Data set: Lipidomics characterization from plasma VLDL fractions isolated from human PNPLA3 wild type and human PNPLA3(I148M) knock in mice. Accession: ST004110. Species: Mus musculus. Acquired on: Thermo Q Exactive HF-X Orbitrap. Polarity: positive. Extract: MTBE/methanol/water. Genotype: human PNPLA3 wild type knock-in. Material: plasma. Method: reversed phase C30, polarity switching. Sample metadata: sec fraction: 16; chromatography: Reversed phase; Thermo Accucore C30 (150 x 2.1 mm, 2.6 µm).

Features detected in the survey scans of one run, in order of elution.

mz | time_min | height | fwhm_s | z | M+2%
355.9341 | 0.85 | 2.6e5 | 37 | - | -
313.9961 | 1.00 | 4.1e5 | 6 | - | -
272.9695 | 1.00 | 2.6e5 | 5 | - | -
314.7792 | 1.00 | 1.6e5 | 4 | - | -
256.8206 | 1.00 | 1.5e5 | 4 | - | -
490.6526 | 1.00 | 1.4e5 | 4 | - | -
432.6937 | 1.00 | 1.4e5 | 4 | - | -
430.6966 | 1.00 | 1.3e5 | 4 | - | -
372.7380 | 1.00 | 1.3e5 | 4 | - | -
254.8237 | 1.00 | 1.2e5 | 4 | - | -
260.2219 | 1.00 | 1.1e5 | 7 | - | -
226.9514 | 1.01 | 4.9e5 | 7 | - | -
283.1751 | 1.01 | 4.7e5 | 14 | - | -
388.2541 | 1.01 | 4.6e5 | 8 | 1 | -
371.2767 | 1.01 | 4.3e5 | 8 | 1 | -
208.1544 | 1.01 | 3.8e5 | 7 | - | -
443.3343 | 1.01 | 3.5e5 | 12 | 1 | -
399.3082 | 1.01 | 3.4e5 | 11 | 1 | -
432.2804 | 1.01 | 3.0e5 | 8 | 1 | -
349.1832 | 1.01 | 3.0e5 | 5 | - | -
275.1100 | 1.01 | 2.1e5 | 7 | - | -
429.3189 | 1.01 | 2.1e5 | 7 | - | -
487.3607 | 1.01 | 2.0e5 | 9 | - | -
476.3068 | 1.01 | 1.9e5 | 7 | - | -
319.1362 | 1.01 | 1.9e5 | 6 | - | -
327.2014 | 1.01 | 1.8e5 | 8 | - | -
415.3031 | 1.01 | 1.7e5 | 14 | - | -
218.9197 | 1.01 | 1.7e5 | 6 | - | -
457.3501 | 1.01 | 1.6e5 | 5 | - | -
385.2924 | 1.01 | 1.6e5 | 9 | - | -
206.8939 | 1.01 | 1.5e5 | 4 | - | -
393.2097 | 1.01 | 1.4e5 | 5 | - | -
241.0835 | 1.01 | 1.4e5 | 5 | - | -
531.3871 | 1.01 | 1.3e5 | 12 | - | -
575.4133 | 1.01 | 1.2e5 | 9 | - | -
363.1630 | 1.01 | 1.2e5 | 4 | - | -
520.3331 | 1.01 | 1.1e5 | 6 | - | -
312.7821 | 1.01 | 1.1e5 | 4 | - | -
437.2358 | 1.01 | 1.0e5 | 4 | - | -
473.3452 | 1.01 | 1.0e5 | 12 | - | -
413.3238 | 1.01 | 1.0e5 | 8 | - | -
358.2072 | 1.01 | 9.9e4 | 20 | - | -
355.2816 | 1.03 | 4.4e5 | 14 | 1 | -
341.2661 | 1.03 | 2.5e5 | 13 | - | -
231.0840 | 1.03 | 1.6e5 | 8 | - | -
245.0996 | 1.04 | 2.8e5 | 7 | - | -
457.2771 | 1.04 | 1.7e5 | 17 | - | -
369.2976 | 1.04 | 1.6e5 | 14 | - | -
244.0345 | 1.04 | 1.3e5 | 6 | - | -
201.0734 | 1.06 | 3.4e5 | 8 | - | -
215.0890 | 1.06 | 3.0e5 | 6 | - | -
259.1151 | 1.06 | 2.8e5 | 6 | - | -
425.2871 | 1.06 | 1.8e5 | 16 | - | -
215.0792 | 1.06 | 1.7e5 | 14 | - | -
254.1604 | 1.06 | 1.4e5 | 15 | - | -
203.0079 | 1.06 | 1.2e5 | 7 | - | -
298.1861 | 1.06 | 1.2e5 | 7 | - | -
284.1704 | 1.06 | 1.2e5 | 9 | - | -
303.1412 | 1.06 | 1.1e5 | 7 | - | -
289.1256 | 1.06 | 1.1e5 | 4 | - | -
257.1788 | 1.06 | 1.0e5 | 4 | - | -
213.1095 | 1.07 | 4.8e5 | 13 | - | -
231.1200 | 1.07 | 4.7e5 | 12 | - | -
275.1463 | 1.07 | 4.3e5 | 6 | - | -
209.1008 | 1.07 | 3.6e5 | 12 | - | -
201.1097 | 1.07 | 3.5e5 | 9 | - | -
245.1356 | 1.07 | 2.8e5 | 12 | - | -
257.0996 | 1.07 | 2.3e5 | 7 | - | -
229.1048 | 1.07 | 2.1e5 | 14 | - | -
200.0894 | 1.07 | 2.0e5 | 12 | - | -
201.0927 | 1.07 | 1.9e5 | 8 | - | -
296.1705 | 1.07 | 1.8e5 | 12 | - | -
240.1806 | 1.07 | 1.7e5 | 18 | - | -
289.1621 | 1.07 | 1.6e5 | 15 | - | -
270.1911 | 1.07 | 1.4e5 | 9 | - | -
235.0941 | 1.07 | 1.2e5 | 10 | - | -
319.1729 | 1.07 | 1.2e5 | 11 | - | -
342.2636 | 1.07 | 1.2e5 | 10 | - | -
317.1569 | 1.07 | 1.1e5 | 13 | - | -
339.1396 | 1.07 | 9.8e4 | 13 | - | -
209.2013 | 1.09 | 4.6e5 | 9 | - | -
241.1046 | 1.09 | 1.6e5 | 6 | - | -
269.0994 | 1.09 | 1.5e5 | 8 | - | -
255.1200 | 1.10 | 2.3e5 | 9 | - | -
259.1515 | 1.10 | 1.9e5 | 11 | - | -
353.2217 | 1.10 | 1.6e5 | 9 | - | -
284.1489 | 1.10 | 1.5e5 | 10 | - | -
345.1883 | 1.10 | 1.3e5 | 8 | - | -
251.1254 | 1.12 | 2.2e5 | 14 | - | -
267.1200 | 1.12 | 1.3e5 | 14 | - | -
329.1933 | 1.13 | 2.1e5 | 15 | - | -
329.1570 | 1.13 | 1.7e5 | 12 | - | -
216.1595 | 1.13 | 1.6e5 | 14 | - | -
239.0890 | 1.13 | 1.1e5 | 7 | - | -
252.1575 | 1.13 | 1.0e5 | 7 | - | -
285.1307 | 1.15 | 4.6e5 | 14 | - | -
265.1409 | 1.15 | 2.9e5 | 9 | - | -
210.1700 | 1.15 | 2.4e5 | 12 | - | -
238.1651 | 1.15 | 1.7e5 | 13 | - | -
222.1468 | 1.15 | 1.6e5 | 10 | - | -
287.1464 | 1.15 | 1.4e5 | 16 | - | -
337.1615 | 1.15 | 1.4e5 | 12 | - | -
316.1813 | 1.15 | 1.3e5 | 6 | - | -
272.1552 | 1.15 | 1.3e5 | 14 | - | -
353.1935 | 1.15 | 1.1e5 | 14 | - | -
288.1802 | 1.15 | 1.1e5 | 15 | - | -
244.1543 | 1.15 | 1.0e5 | 12 | - | -
331.2086 | 1.16 | 3.3e5 | 9 | - | -
230.1751 | 1.16 | 3.1e5 | 11 | - | -
259.0940 | 1.16 | 2.5e5 | 18 | - | -
271.1151 | 1.16 | 2.1e5 | 10 | - | -
301.1622 | 1.16 | 2.0e5 | 12 | - | -
309.2270 | 1.16 | 2.0e5 | 11 | - | -
246.1852 | 1.16 | 1.3e5 | 12 | - | -
242.1751 | 1.16 | 1.3e5 | 14 | - | -
253.1276 | 1.16 | 1.3e5 | 17 | - | -
338.2172 | 1.16 | 1.1e5 | 17 | - | -
373.2196 | 1.16 | 1.0e5 | 9 | - | -
283.1519 | 1.18 | 2.2e5 | 11 | - | -
234.1853 | 1.18 | 2.0e5 | 12 | - | -
321.1662 | 1.18 | 1.9e5 | 10 | - | -
290.2113 | 1.18 | 1.9e5 | 12 | - | -
268.2119 | 1.18 | 1.8e5 | 11 | - | -
235.1302 | 1.18 | 1.8e5 | 14 | - | -
293.1724 | 1.18 | 1.8e5 | 12 | - | -
212.1645 | 1.18 | 1.7e5 | 10 | - | -
302.1959 | 1.18 | 1.7e5 | 15 | - | -
323.1463 | 1.18 | 1.6e5 | 14 | - | -
258.2063 | 1.18 | 1.5e5 | 11 | - | -
249.1464 | 1.18 | 1.5e5 | 13 | - | -
258.1698 | 1.18 | 1.4e5 | 13 | - | -
327.1781 | 1.18 | 1.4e5 | 22 | - | -
363.2853 | 1.18 | 1.1e5 | 11 | - | -
351.1776 | 1.18 | 1.1e5 | 12 | - | -
273.1313 | 1.18 | 1.0e5 | 15 | - | -
365.1920 | 1.20 | 4.7e5 | 9 | - | -
266.1726 | 1.20 | 4.7e5 | 9 | - | -
243.1565 | 1.20 | 3.5e5 | 10 | - | -
280.2120 | 1.20 | 2.9e5 | 14 | - | -
340.1364 | 1.20 | 2.8e5 | 8 | - | -
280.1758 | 1.20 | 2.4e5 | 11 | - | -
311.1463 | 1.20 | 2.4e5 | 12 | - | -
260.2010 | 1.20 | 2.4e5 | 13 | - | -
318.1908 | 1.20 | 2.3e5 | 10 | - | -
325.1620 | 1.20 | 2.3e5 | 13 | - | -
309.1306 | 1.20 | 2.1e5 | 10 | - | -
236.1627 | 1.20 | 2.1e5 | 9 | - | -
287.1826 | 1.20 | 2.1e5 | 11 | - | -
266.1962 | 1.20 | 2.1e5 | 12 | - | -
313.1619 | 1.20 | 2.1e5 | 11 | - | -
269.1726 | 1.20 | 1.8e5 | 20 | - | -
206.1176 | 1.20 | 1.7e5 | 10 | - | -
292.1756 | 1.20 | 1.7e5 | 9 | - | -
227.1642 | 1.20 | 1.7e5 | 12 | - | -
326.2535 | 1.20 | 1.7e5 | 10 | - | -
250.1655 | 1.20 | 1.6e5 | 11 | - | -
223.1693 | 1.20 | 1.5e5 | 13 | - | -
260.1856 | 1.20 | 1.5e5 | 10 | - | -
256.1542 | 1.20 | 1.4e5 | 17 | - | -
307.1516 | 1.20 | 1.4e5 | 15 | - | -
307.1884 | 1.20 | 1.3e5 | 11 | - | -
384.2955 | 1.20 | 1.3e5 | 10 | - | -
263.1489 | 1.20 | 1.3e5 | 9 | - | -
297.1310 | 1.20 | 1.3e5 | 11 | - | -
213.1482 | 1.20 | 1.2e5 | 10 | - | -
249.1699 | 1.20 | 1.1e5 | 14 | - | -
296.2068 | 1.20 | 1.1e5 | 14 | - | -
308.1703 | 1.20 | 1.0e5 | 7 | - | -
237.1481 | 1.20 | 9.8e4 | 18 | - | -
216.1959 | 1.21 | 5.0e5 | 9 | - | -
279.0932 | 1.21 | 4.9e5 | 11 | 1 | -
293.1957 | 1.21 | 4.7e5 | 10 | - | -
232.1543 | 1.21 | 4.2e5 | 11 | - | -
204.1748 | 1.21 | 4.0e5 | 16 | - | -
252.2169 | 1.21 | 3.8e5 | 9 | - | -
309.1670 | 1.21 | 3.4e5 | 10 | - | -
267.1570 | 1.21 | 2.9e5 | 12 | - | -
257.1722 | 1.21 | 2.8e5 | 12 | - | -
285.1671 | 1.21 | 2.4e5 | 15 | - | -
292.2117 | 1.21 | 2.3e5 | 9 | - | -
350.1810 | 1.21 | 2.3e5 | 7 | - | -
225.1486 | 1.21 | 2.1e5 | 11 | - | -
281.1732 | 1.21 | 2.0e5 | 11 | - | -
265.2012 | 1.21 | 2.0e5 | 8 | - | -
206.1539 | 1.21 | 1.9e5 | 12 | - | -
324.2380 | 1.21 | 1.9e5 | 12 | - | -
251.1639 | 1.21 | 1.9e5 | 11 | - | -
272.2219 | 1.21 | 1.8e5 | 15 | - | -
286.2376 | 1.21 | 1.7e5 | 11 | - | -
308.2065 | 1.21 | 1.7e5 | 11 | - | -
297.1672 | 1.21 | 1.6e5 | 16 | - | -
270.1394 | 1.21 | 1.5e5 | 8 | - | -
368.2643 | 1.21 | 1.5e5 | 10 | - | -
575.2317 | 1.21 | 1.5e5 | 6 | - | -
337.1973 | 1.21 | 1.5e5 | 12 | - | -
291.1567 | 1.21 | 1.4e5 | 11 | - | -
296.2431 | 1.21 | 1.4e5 | 10 | - | -
288.2171 | 1.21 | 1.4e5 | 9 | - | -
220.1698 | 1.21 | 1.4e5 | 11 | - | -
272.1854 | 1.21 | 1.4e5 | 16 | - | -
466.1755 | 1.21 | 1.4e5 | 8 | - | -
288.1957 | 1.21 | 1.4e5 | 10 | - | -
311.1831 | 1.21 | 1.3e5 | 24 | - | -
208.1694 | 1.21 | 1.3e5 | 11 | - | -
238.2013 | 1.21 | 1.3e5 | 11 | - | -
313.1983 | 1.21 | 1.3e5 | 14 | - | -
320.2068 | 1.21 | 1.2e5 | 15 | - | -
378.2122 | 1.21 | 1.2e5 | 15 | - | -
232.2060 | 1.21 | 1.2e5 | 16 | - | -
284.1855 | 1.21 | 1.2e5 | 17 | - | -
239.1639 | 1.21 | 1.2e5 | 13 | - | -
228.2322 | 1.21 | 1.1e5 | 12 | - | -
283.1886 | 1.21 | 1.1e5 | 20 | - | -
241.1425 | 1.21 | 1.1e5 | 12 | - | -
241.1795 | 1.21 | 1.1e5 | 14 | - | -
346.2526 | 1.21 | 1.0e5 | 7 | - | -
206.1904 | 1.21 | 1.0e5 | 25 | - | -
286.2013 | 1.21 | 1.0e5 | 13 | - | -
263.1623 | 1.21 | 9.9e4 | 13 | - | -
214.1802 | 1.22 | 4.0e5 | 11 | - | -
336.2015 | 1.22 | 2.0e5 | 9 | - | -
221.1750 | 1.22 | 1.8e5 | 10 | - | -
304.1753 | 1.22 | 1.8e5 | 11 | - | -
235.1905 | 1.22 | 1.8e5 | 11 | - | -
294.1912 | 1.22 | 1.5e5 | 12 | - | -
279.1572 | 1.22 | 1.4e5 | 16 | - | -
299.0903 | 1.22 | 1.2e5 | 9 | - | -
282.2274 | 1.22 | 1.2e5 | 8 | - | -
290.1962 | 1.22 | 1.2e5 | 12 | - | -
271.2266 | 1.22 | 1.2e5 | 14 | - | -
301.1982 | 1.22 | 1.2e5 | 8 | - | -
210.1279 | 1.22 | 1.2e5 | 7 | - | -
270.2062 | 1.22 | 1.0e5 | 15 | - | -
306.1909 | 1.25 | 2.1e5 | 10 | - | -
293.1088 | 1.25 | 1.4e5 | 7 | - | -
253.1789 | 1.25 | 1.3e5 | 15 | - | -
211.1691 | 1.25 | 1.2e5 | 19 | - | -
334.2223 | 1.25 | 9.8e4 | 10 | - | -
237.1849 | 1.27 | 1.8e5 | 22 | - | -
359.9539 | 1.27 | 1.7e5 | 8 | - | -
326.1957 | 1.27 | 1.3e5 | 13 | - | -
357.9560 | 1.30 | 2.9e5 | 10 | - | -
255.1952 | 1.30 | 1.3e5 | 16 | - | -
393.2859 | 1.33 | 3.2e5 | 9 | 1 | -
218.1904 | 1.33 | 2.9e5 | 15 | - | -
277.1424 | 1.33 | 2.5e5 | 13 | - | -
376.2591 | 1.33 | 2.5e5 | 10 | - | -
310.2353 | 1.33 | 2.1e5 | 13 | - | -
306.2903 | 1.33 | 1.5e5 | 13 | - | -
244.2268 | 1.33 | 1.5e5 | 18 | - | -
312.1798 | 1.33 | 1.1e5 | 22 | - | -
436.3168 | 1.33 | 1.0e5 | 10 | - | -
295.1521 | 1.34 | 2.0e5 | 19 | - | -
340.2114 | 1.34 | 1.1e5 | 12 | - | -
338.2535 | 1.36 | 3.7e5 | 9 | 1 | -
294.2275 | 1.36 | 3.7e5 | 12 | - | -
343.2091 | 1.36 | 1.7e5 | 13 | - | -
277.2010 | 1.36 | 1.6e5 | 8 | - | -
321.2272 | 1.36 | 1.4e5 | 11 | - | -
308.2430 | 1.36 | 1.0e5 | 15 | - | -
375.3580 | 1.38 | 1.3e5 | 8 | - | -
264.2169 | 1.38 | 1.1e5 | 5 | - | -
271.0027 | 1.38 | 1.1e5 | 7 | - | -
242.2115 | 1.38 | 1.1e5 | 16 | - | -
310.1642 | 1.38 | 9.9e4 | 11 | - | -
294.2638 | 1.39 | 1.2e5 | 7 | - | -
316.2268 | 1.41 | 1.1e5 | 6 | - | -
353.0783 | 1.42 | 2.0e5 | 8 | - | -
220.2060 | 1.43 | 1.2e5 | 8 | - | -
209.1537 | 1.45 | 2.3e5 | 10 | - | -
260.2010 | 1.46 | 1.3e5 | 7 | - | -
401.3737 | 1.46 | 1.1e5 | 11 | - | -
263.2005 | 1.49 | 2.0e5 | 9 | - | -
298.2375 | 1.49 | 1.7e5 | 10 | - | -
324.2744 | 1.49 | 1.5e5 | 8 | - | -
303.1935 | 1.49 | 1.2e5 | 13 | - | -
256.2271 | 1.49 | 1.1e5 | 14 | - | -
281.2106 | 1.49 | 1.0e5 | 16 | - | -
217.1622 | 1.51 | 4.1e5 | 8 | - | -
307.2479 | 1.51 | 1.6e5 | 10 | - | -
250.1590 | 1.52 | 1.7e5 | 5 | - | -
243.0839 | 1.52 | 1.5e5 | 8 | - | -
214.2529 | 1.54 | 1.5e5 | 11 | - | -
328.1512 | 1.54 | 1.1e5 | 16 | - | -
234.2216 | 1.55 | 1.0e5 | 12 | - | -
337.2347 | 1.57 | 1.8e5 | 11 | - | -
250.2165 | 1.57 | 1.2e5 | 9 | - | -
258.1856 | 1.57 | 1.1e5 | 9 | - | -
209.1900 | 1.58 | 1.3e5 | 9 | - | -
239.2006 | 1.60 | 1.3e5 | 13 | - | -
230.2479 | 1.61 | 3.7e5 | 225 | 1 | -
271.1692 | 1.61 | 2.4e5 | 10 | - | -
298.2740 | 1.61 | 1.1e5 | 16 | - | -
332.2794 | 1.61 | 1.0e5 | 9 | - | -
289.2373 | 1.63 | 3.1e5 | 7 | - | -
258.2217 | 1.63 | 2.7e5 | 7 | - | -
307.2264 | 1.63 | 1.1e5 | 12 | - | -
289.2161 | 1.64 | 1.2e5 | 16 | - | -
329.2085 | 1.64 | 1.2e5 | 10 | - | -
287.2004 | 1.66 | 1.3e5 | 18 | - | -
268.1907 | 1.66 | 1.2e5 | 9 | - | -
264.1745 | 1.67 | 4.2e5 | 7 | 1 | -
340.1391 | 1.69 | 1.1e5 | 12 | - | -
257.0994 | 1.70 | 1.4e5 | 10 | - | -
321.2413 | 1.75 | 1.1e5 | 21 | - | -
248.2373 | 1.75 | 1.0e5 | 8 | - | -
359.3630 | 1.76 | 1.2e5 | 17 | - | -
474.3065 | 1.78 | 4.6e5 | 12 | 1 | -
381.1098 | 1.78 | 3.0e5 | 11 | 1 | -
387.1911 | 1.78 | 1.4e5 | 8 | - | -
416.2062 | 1.78 | 1.3e5 | 9 | - | -
402.2273 | 1.78 | 1.1e5 | 10 | - | -
431.2177 | 1.79 | 3.7e5 | 10 | 1 | -
417.4051 | 1.81 | 2.5e5 | 11 | 1 | -
310.1796 | 1.82 | 2.1e5 | 11 | - | -
330.1801 | 1.85 | 2.0e5 | 9 | - | -
426.3428 | 1.85 | 1.3e5 | 10 | - | -
312.2296 | 1.87 | 5.0e5 | 8 | 1 | -
311.2092 | 1.87 | 2.7e5 | 9 | - | -
309.2422 | 1.87 | 2.4e5 | 11 | 1 | -
326.2688 | 1.87 | 2.3e5 | 10 | - | -
298.3467 | 1.87 | 1.9e5 | 13 | - | -
289.1538 | 1.87 | 1.9e5 | 9 | - | -
354.3002 | 1.87 | 1.6e5 | 10 | - | -
382.3164 | 1.87 | 1.5e5 | 10 | - | -
385.3787 | 1.87 | 1.3e5 | 19 | - | -
355.2354 | 1.88 | 3.0e5 | 9 | - | -
211.1098 | 1.88 | 2.8e5 | 9 | - | -
273.2212 | 1.88 | 1.2e5 | 12 | - | -
331.2250 | 1.88 | 1.2e5 | 12 | - | -
313.1432 | 1.90 | 1.2e5 | 10 | - | -
271.1151 | 1.91 | 1.1e5 | 12 | - | -
269.2474 | 1.94 | 1.2e5 | 12 | - | -
378.3211 | 1.97 | 4.0e5 | 9 | 1 | -
383.2041 | 1.97 | 1.8e5 | 11 | - | -
399.2507 | 1.99 | 3.7e5 | 10 | 1 | -
302.3053 | 1.99 | 2.7e5 | 63 | 1 | -
316.3210 | 1.99 | 1.5e5 | 23 | - | -
288.2532 | 2.00 | 4.0e5 | 37 | - | -
342.1675 | 2.00 | 2.0e5 | 10 | - | -
324.2168 | 2.02 | 3.7e5 | 10 | 1 | -
209.0810 | 2.02 | 1.8e5 | 8 | - | -
265.1434 | 2.02 | 1.7e5 | 10 | - | -
443.4209 | 2.02 | 1.6e5 | 13 | 1 | -
300.2897 | 2.02 | 1.1e5 | 13 | - | -
205.0861 | 2.03 | 1.7e5 | 8 | - | -
317.1147 | 2.03 | 9.9e4 | 8 | - | -
576.4114 | 2.06 | 1.8e5 | 12 | 1 | -
620.4375 | 2.07 | 1.2e5 | 12 | - | -
532.3850 | 2.10 | 1.8e5 | 11 | 1 | -
488.3583 | 2.10 | 1.5e5 | 13 | - | -
457.4178 | 2.10 | 1.1e5 | 10 | - | -
273.1848 | 2.12 | 1.3e5 | 12 | - | -
388.3980 | 2.16 | 2.6e5 | 9 | - | -
444.3321 | 2.16 | 1.4e5 | 12 | - | -
308.2793 | 2.18 | 1.4e5 | 27 | - | -
501.4629 | 2.22 | 4.6e5 | 13 | 1 | -
258.2792 | 2.22 | 1.3e5 | 21 | - | -
302.2479 | 2.24 | 1.2e5 | 9 | - | -
343.3683 | 2.29 | 1.7e5 | 13 | - | -
479.4189 | 2.29 | 1.0e5 | 8 | - | -
269.2088 | 2.30 | 2.2e5 | 10 | - | -
448.2905 | 2.33 | 1.4e5 | 11 | - | -
420.2593 | 2.33 | 1.2e5 | 10 | - | -
355.9342 | 2.37 | 3.8e5 | 213 | - | -
544.3400 | 2.43 | 1.2e5 | 14 | - | -
369.3839 | 2.45 | 1.9e5 | 13 | - | -
298.2740 | 2.45 | 9.9e4 | 51 | - | -
329.2108 | 2.48 | 2.1e5 | 9 | - | -
445.4366 | 2.51 | 4.3e5 | 12 | 1 | -
520.3401 | 2.54 | 2.9e5 | 11 | 1 | -
311.2191 | 2.57 | 1.9e5 | 10 | - | -
429.4054 | 2.57 | 1.6e5 | 9 | - | -
326.3780 | 2.57 | 1.5e5 | 13 | - | -
482.3247 | 2.57 | 1.2e5 | 11 | - | -
306.2637 | 2.58 | 2.1e5 | 10 | - | -
289.2373 | 2.58 | 1.9e5 | 9 | - | -
458.3480 | 2.64 | 9.9e4 | 12 | - | -
702.4432 | 2.66 | 1.2e5 | 11 | 1 | -
316.2635 | 2.70 | 1.6e5 | 9 | - | -
369.2610 | 2.70 | 1.4e5 | 11 | - | -
293.2474 | 2.73 | 4.3e5 | 11 | 1 | -
315.2295 | 2.73 | 3.5e5 | 11 | 1 | -
266.2842 | 2.73 | 1.9e5 | 11 | - | -
310.2740 | 2.73 | 9.9e4 | 10 | - | -
275.2370 | 2.75 | 1.6e5 | 10 | - | -
455.4209 | 2.76 | 1.1e5 | 12 | - | -
228.2323 | 2.79 | 3.2e5 | 10 | 1 | -
284.3311 | 2.88 | 3.2e5 | 9 | 1 | -
503.4786 | 2.96 | 3.7e5 | 10 | 1 | -
286.3103 | 2.99 | 3.7e5 | 8 | 1 | -
480.1574 | 3.00 | 1.0e5 | 13 | - | -
290.0745 | 3.02 | 1.0e5 | 148 | - | -
619.4440 | 3.06 | 1.5e5 | 18 | - | -
485.4488 | 3.06 | 9.8e4 | 8 | - | -
242.2842 | 3.16 | 2.3e5 | 7 | - | -
311.2555 | 3.16 | 2.3e5 | 40 | - | -
306.3000 | 3.19 | 1.2e5 | 24 | - | -
312.3259 | 3.21 | 3.4e5 | 8 | 1 | -
485.4679 | 3.21 | 1.7e5 | 10 | 1 | -
